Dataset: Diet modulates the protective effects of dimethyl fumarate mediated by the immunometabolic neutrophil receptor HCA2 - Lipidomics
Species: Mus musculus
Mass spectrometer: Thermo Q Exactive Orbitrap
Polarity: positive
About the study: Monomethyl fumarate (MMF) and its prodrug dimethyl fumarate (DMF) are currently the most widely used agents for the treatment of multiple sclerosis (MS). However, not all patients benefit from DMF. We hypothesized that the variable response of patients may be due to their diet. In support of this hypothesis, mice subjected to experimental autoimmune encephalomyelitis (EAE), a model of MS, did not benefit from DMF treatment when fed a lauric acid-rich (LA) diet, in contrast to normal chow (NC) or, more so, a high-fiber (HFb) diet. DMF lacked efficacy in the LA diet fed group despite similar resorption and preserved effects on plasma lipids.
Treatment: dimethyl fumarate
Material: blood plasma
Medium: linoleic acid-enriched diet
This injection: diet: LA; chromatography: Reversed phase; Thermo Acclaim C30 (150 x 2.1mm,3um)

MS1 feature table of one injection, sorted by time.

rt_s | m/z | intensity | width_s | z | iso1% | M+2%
995 | 873.576 | 2.5e5 | 10 | - | - | -
995 | 892.635 | 2.3e5 | 13 | - | - | -
998 | 852.683 | 3.9e6 | 22 | 1 | 55 | -
998 | 749.547 | 3.7e6 | 10 | 1 | 54 | 14
998 | 727.565 | 2.1e6 | 10 | 1 | 56 | -
998 | 744.592 | 2.0e6 | 10 | 1 | 55 | -
998 | 850.671 | 1.6e6 | 13 | 1 | 51 | -
998 | 803.700 | 1.6e6 | 11 | 1 | 62 | 17
998 | 940.561 | 2.7e5 | 10 | - | - | -
1000 | 1352.117 | 3.8e6 | 16 | 1 | 96 | 49
1000 | 1361.191 | 1.7e6 | 9 | 1 | 91 | -
1000 | 787.640 | 6.8e5 | 34 | 1 | 27 | -
1000 | 825.682 | 2.6e5 | 13 | - | - | -
1004 | 519.441 | 5.5e6 | 11 | 1 | 38 | -
1004 | 654.640 | 4.6e6 | 11 | 1 | 47 | -
1004 | 491.409 | 3.6e6 | 11 | 1 | 34 | -
1004 | 676.621 | 3.5e6 | 11 | 1 | 45 | 10
1004 | 870.694 | 3.5e6 | 17 | 1 | 50 | 17
1004 | 729.543 | 3.1e6 | 15 | 1 | 50 | 19
1004 | 1404.149 | 2.5e6 | 9 | 1 | 100 | -
1004 | 1283.144 | 2.1e6 | 11 | 1 | 84 | -
1004 | 1378.134 | 1.8e6 | 11 | 1 | 92 | 43
1004 | 736.645 | 1.2e6 | 15 | 1 | 64 | -
1004 | 636.628 | 7.2e5 | 11 | - | - | -
1004 | 749.640 | 6.5e5 | 9 | - | - | -
1004 | 750.635 | 6.3e5 | 9 | - | - | -
1004 | 1316.172 | 5.1e5 | 16 | - | - | -
1004 | 1341.185 | 3.0e5 | 11 | 1 | 114 | -
1004 | 822.676 | 3.0e5 | 15 | - | - | -
1004 | 1000.769 | 2.6e5 | 18 | - | - | -
1004 | 832.618 | 2.5e5 | 15 | - | - | -
1004 | 437.362 | 2.4e5 | 16 | - | - | -
1007 | 644.595 | 1.2e7 | 12 | 1 | 47 | 11
1007 | 604.602 | 8.4e6 | 12 | 1 | 46 | 11
1007 | 622.613 | 4.0e6 | 12 | 1 | 49 | 11
1007 | 1459.288 | 2.2e6 | 9 | 1 | 104 | 46
1007 | 1528.263 | 1.4e6 | 11 | 1 | 113 | 66
1007 | 918.695 | 1.1e6 | 15 | - | - | -
1007 | 919.690 | 1.1e6 | 15 | - | - | -
1007 | 1492.316 | 1.1e6 | 9 | - | - | -
1007 | 810.639 | 1.0e6 | 12 | 1 | 54 | 19
1007 | 586.592 | 8.9e5 | 12 | - | - | -
1007 | 758.629 | 8.7e5 | 12 | 1 | 56 | -
1007 | 763.583 | 8.2e5 | 15 | 1 | 55 | -
1007 | 1024.772 | 6.1e5 | 11 | - | - | -
1007 | 892.677 | 5.2e5 | 15 | 1 | 80 | -
1007 | 874.666 | 4.8e5 | 22 | 1 | 81 | -
1007 | 906.172 | 4.5e5 | 11 | - | - | -
1007 | 815.576 | 4.0e5 | 13 | - | - | -
1007 | 780.551 | 3.9e5 | 29 | 1 | 79 | -
1007 | 940.670 | 2.8e5 | 15 | - | - | -
1007 | 798.694 | 2.6e5 | 17 | - | - | -
1007 | 847.727 | 2.2e5 | 21 | - | - | -
1007 | 1476.229 | 2.2e5 | 13 | - | - | -
1007 | 832.582 | 2.2e5 | 27 | 1 | 57 | -
1009 | 905.670 | 1.1e7 | 16 | 1 | 54 | 17
1009 | 973.658 | 3.0e6 | 18 | 1 | 61 | 19
1009 | 1652.375 | 2.8e6 | 11 | 1 | 116 | 65
1009 | 1041.645 | 2.2e6 | 18 | 1 | 58 | 20
1009 | 818.664 | 1.9e6 | 18 | 1 | 55 | -
1009 | 1109.633 | 1.4e6 | 18 | 1 | 59 | 20
1009 | 1630.391 | 1.3e6 | 11 | 1 | 112 | -
1009 | 922.659 | 9.8e5 | 16 | 1 | 68 | 20
1009 | 853.654 | 9.4e5 | 13 | 1 | 60 | -
1009 | 895.640 | 8.7e5 | 21 | 1 | 53 | 49
1009 | 778.608 | 8.3e5 | 13 | 1 | 46 | -
1009 | 838.184 | 8.0e5 | 13 | 1 | 29 | -
1009 | 1177.620 | 7.9e5 | 20 | 1 | 56 | 22
1009 | 920.709 | 6.5e5 | 18 | 1 | 49 | -
1009 | 1245.029 | 6.4e5 | 11 | 2 | 165 | -
1009 | 547.472 | 6.1e5 | 13 | - | - | -
1009 | 987.675 | 5.9e5 | 16 | 1 | 55 | -
1009 | 1055.661 | 5.3e5 | 21 | 1 | 56 | -
1009 | 990.647 | 5.3e5 | 13 | 1 | 47 | 33
1009 | 1123.651 | 5.3e5 | 15 | 1 | 56 | -
1009 | 963.628 | 4.7e5 | 15 | 1 | 65 | 48
1009 | 937.607 | 4.1e5 | 8 | - | - | -
1009 | 872.177 | 4.1e5 | 11 | - | - | -
1009 | 626.591 | 4.0e5 | 10 | - | - | -
1009 | 840.644 | 4.0e5 | 18 | 1 | 44 | -
1009 | 1058.634 | 3.6e5 | 17 | 1 | 56 | -
1009 | 1279.022 | 3.6e5 | 8 | - | - | -
1009 | 1031.614 | 3.4e5 | 17 | 1 | 46 | -
1009 | 988.818 | 2.9e5 | 10 | - | - | -
1009 | 1313.016 | 2.8e5 | 13 | - | - | -
1009 | 949.745 | 2.8e5 | 10 | - | - | -
1009 | 1191.637 | 2.8e5 | 17 | 1 | 74 | -
1009 | 974.159 | 2.7e5 | 10 | - | - | -
1009 | 692.655 | 2.5e5 | 15 | - | - | -
1009 | 948.739 | 2.4e5 | 12 | - | - | -
1009 | 1126.623 | 2.3e5 | 15 | - | - | -
1009 | 899.652 | 2.2e5 | 12 | - | - | -
1013 | 844.678 | 4.6e6 | 25 | 1 | 53 | 16
1013 | 866.661 | 9.3e5 | 17 | 1 | 59 | -
1013 | 904.716 | 4.3e5 | 25 | 1 | 67 | -
1013 | 830.691 | 4.2e5 | 25 | - | - | -
1013 | 1245.607 | 3.6e5 | 19 | 1 | 64 | -
1013 | 684.651 | 2.9e5 | 11 | - | - | -
1013 | 1099.605 | 2.7e5 | 23 | - | - | -
1013 | 934.648 | 2.4e5 | 16 | 1 | 67 | -
1015 | 999.762 | 3.3e5 | 8 | - | - | -
1017 | 1649.374 | 2.5e6 | 8 | 1 | 96 | 58
1017 | 1525.262 | 5.6e5 | 14 | 1 | 101 | 47
1017 | 1048.796 | 4.4e5 | 13 | - | - | -
1017 | 834.599 | 3.6e5 | 35 | 1 | 45 | -
1017 | 1718.362 | 2.9e5 | 6 | - | - | -
1017 | 1473.233 | 2.2e5 | 6 | - | - | -
1019 | 632.635 | 7.9e6 | 13 | 1 | 50 | 11
1019 | 1646.371 | 1.4e6 | 8 | 1 | 118 | 60
1019 | 614.624 | 1.2e6 | 13 | 1 | 45 | 12
1019 | 902.666 | 1.0e6 | 11 | 1 | 49 | 19
1019 | 1038.644 | 5.0e5 | 11 | 1 | 58 | -
1019 | 1624.391 | 3.6e5 | 8 | 1 | 100 | -
1019 | 892.639 | 3.0e5 | 11 | 1 | 53 | -
1019 | 842.696 | 2.9e5 | 18 | - | - | -
1019 | 1106.631 | 2.4e5 | 11 | 1 | 82 | -
1019 | 682.671 | 2.3e5 | 9 | - | - | -
1021 | 920.313 | 1.9e6 | 11 | 1 | 91 | 81
1021 | 866.705 | 2.9e5 | 11 | 1 | 82 | -
1021 | 1551.277 | 2.5e5 | 9 | 1 | 108 | -
1023 | 675.554 | 9.1e6 | 10 | 1 | 42 | 11
1023 | 739.586 | 5.8e6 | 12 | 1 | 51 | 14
1023 | 670.599 | 4.8e6 | 10 | 1 | 44 | -
1023 | 672.628 | 2.5e6 | 10 | 1 | 49 | 12
1023 | 650.646 | 2.4e6 | 10 | 1 | 49 | 11
1023 | 630.619 | 9.7e5 | 13 | 1 | 48 | -
1023 | 453.394 | 8.4e5 | 10 | 1 | 28 | -
1023 | 517.426 | 7.5e5 | 12 | 1 | 33 | -
1023 | 691.529 | 6.9e5 | 10 | 1 | 46 | 15
1023 | 755.560 | 6.6e5 | 12 | 1 | 52 | 21
1023 | 1328.121 | 5.7e5 | 7 | 1 | 76 | 40
1023 | 648.630 | 5.2e5 | 13 | - | - | -
1023 | 1325.192 | 4.9e5 | 7 | 1 | 83 | 36
1023 | 916.678 | 4.6e5 | 19 | 1 | 58 | -
1023 | 950.759 | 3.9e5 | 10 | 1 | 72 | -
1023 | 467.410 | 3.1e5 | 10 | 1 | 31 | -
1023 | 1392.153 | 3.0e5 | 9 | 1 | 118 | 60
1023 | 698.630 | 2.7e5 | 10 | - | - | -
1026 | 894.696 | 4.3e6 | 17 | 1 | 57 | 24
1026 | 734.631 | 4.2e6 | 12 | 1 | 50 | -
1026 | 717.605 | 2.8e5 | 12 | 1 | 47 | -
1027 | 805.576 | 2.2e6 | 13 | 1 | 64 | 24
1027 | 767.621 | 7.7e5 | 7 | 1 | 53 | 19
1027 | 567.442 | 7.6e5 | 7 | 1 | 39 | -
1027 | 841.719 | 6.4e5 | 17 | 1 | 50 | 13
1027 | 1000.776 | 6.1e5 | 10 | 1 | 65 | 27
1027 | 826.668 | 4.9e5 | 13 | 1 | 43 | -
1027 | 1556.214 | 2.6e5 | 7 | 1 | 108 | 59
1029 | 701.572 | 1.1e6 | 24 | 1 | 45 | 14
1029 | 696.616 | 7.1e5 | 24 | 1 | 53 | -
1033 | 646.613 | 2.4e6 | 12 | 1 | 44 | -
1033 | 624.631 | 1.9e6 | 12 | 1 | 46 | 9
1033 | 684.629 | 7.9e5 | 12 | 1 | 48 | 12
1033 | 606.620 | 5.3e5 | 12 | 1 | 40 | -
1033 | 1054.301 | 3.7e5 | 10 | 1 | 105 | 102
1033 | 644.636 | 3.7e5 | 12 | 1 | 51 | -
1033 | 813.658 | 2.2e5 | 13 | - | - | -
1036 | 1013.808 | 2.5e5 | 14 | 1 | 71 | -
1038 | 624.577 | 2.3e5 | 11 | 1 | 50 | -
1039 | 747.631 | 2.9e6 | 11 | 1 | 54 | 16
1039 | 769.613 | 2.7e6 | 9 | 1 | 56 | 15
1039 | 761.629 | 9.3e5 | 11 | 1 | 48 | 13
1039 | 785.590 | 7.8e5 | 11 | - | - | -
1039 | 477.338 | 6.1e5 | 9 | 1 | 36 | -
1039 | 892.679 | 5.7e5 | 16 | 1 | 50 | -
1039 | 485.400 | 4.8e5 | 9 | 1 | 40 | -
1039 | 727.587 | 4.8e5 | 11 | 1 | 50 | 66
1039 | 756.673 | 4.0e5 | 11 | 1 | 48 | 12
1039 | 792.689 | 3.3e5 | 9 | 1 | 60 | -
1039 | 764.658 | 3.0e5 | 9 | 1 | 57 | 18
1039 | 806.679 | 2.6e5 | 9 | 1 | 47 | -
1041 | 870.697 | 5.0e6 | 18 | 1 | 55 | 18
1041 | 818.722 | 1.0e6 | 16 | 1 | 26 | -
1041 | 733.615 | 4.2e5 | 10 | - | - | -
1041 | 722.632 | 3.4e5 | 12 | 1 | 50 | -
1041 | 1030.725 | 2.6e5 | 10 | 1 | 50 | 25
1041 | 751.625 | 2.5e5 | 9 | 1 | 60 | -
1041 | 759.613 | 2.4e5 | 21 | - | - | -
1041 | 782.689 | 2.3e5 | 14 | 1 | 53 | -
1041 | 805.683 | 2.2e5 | 11 | - | - | -
1043 | 668.657 | 7.6e6 | 10 | 1 | 44 | 11
1043 | 690.639 | 7.0e6 | 10 | 1 | 46 | 13
1043 | 650.646 | 1.0e6 | 12 | 1 | 48 | 18
1043 | 986.760 | 6.4e5 | 12 | 1 | 66 | -
1043 | 836.696 | 4.4e5 | 12 | - | - | -
1043 | 1008.742 | 3.3e5 | 12 | 1 | 54 | 23
1043 | 906.733 | 2.9e5 | 21 | 1 | 56 | -
1043 | 1405.235 | 2.8e5 | 9 | 1 | 109 | 75
1043 | 1358.291 | 2.3e5 | 7 | - | - | -
1043 | 1126.847 | 2.3e5 | 14 | 1 | 79 | -
1043 | 1003.789 | 2.2e5 | 16 | 1 | 53 | -
1045 | 618.620 | 8.9e6 | 10 | 1 | 45 | 10
1045 | 600.609 | 9.9e5 | 10 | 1 | 45 | 9
1045 | 1326.263 | 8.8e5 | 8 | 1 | 92 | 43
1045 | 742.670 | 2.8e5 | 8 | 1 | 51 | -
1046 | 636.630 | 4.3e6 | 10 | 1 | 47 | 10
1046 | 1294.236 | 1.4e6 | 8 | 1 | 96 | 42
1046 | 674.586 | 4.4e5 | 10 | 1 | 48 | -
1046 | 1012.774 | 3.1e5 | 13 | 1 | 74 | -
1046 | 695.680 | 2.4e5 | 10 | 1 | 45 | -
